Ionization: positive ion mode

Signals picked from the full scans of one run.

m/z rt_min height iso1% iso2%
799.184 3.76 5.1e1 - -
129.061 3.76 2.7e1 - -
651.131 3.77 6.6e1 - -
111.025 3.77 3.5e1 - -
112.021 3.77 2.2e1 - -
145.963 3.83 6.9e1 10 -
182.973 3.84 2.2e1 - -
310.179 3.86 8.5e2 - -
207.077 3.86 1.7e2 - -
113.971 3.86 3.6e1 - -
595.198 3.89 4.7e2 - -
130.975 3.89 1.9e1 - -
141.966 3.93 3.8e1 - -
292.106 3.96 4.6e2 - -
139.046 3.96 2.6e2 - -
385.047 3.96 1.7e2 - -
123.052 3.96 1.6e2 - -
635.110 3.96 1.1e2 - -
165.064 3.96 8.4e1 - -
579.181 3.96 7.8e1 - -
124.059 3.96 7.0e1 - -
994.328 3.96 3.9e1 - -
305.081 3.96 2.3e1 - -
289.086 3.98 1.3e2 - -
273.091 3.98 9.9e1 - -
389.050 3.98 6.4e1 - -
139.996 3.98 5.7e1 - -
611.193 4.00 9.1e2 31 -
209.164 4.00 4.3e1 - -
667.118 4.00 2.4e1 - -
720.373 4.01 1.8e2 - -
142.997 4.01 2.1e1 - -
130.975 4.13 2.6e1 - -
182.974 4.15 2.3e1 - -
179.001 4.15 1.9e1 - -
125.973 4.17 2.9e1 - -
111.024 4.18 2.6e1 - -
142.997 4.18 2.2e1 - -
182.972 4.27 2.2e1 - -
595.199 4.28 4.3e3 30 7
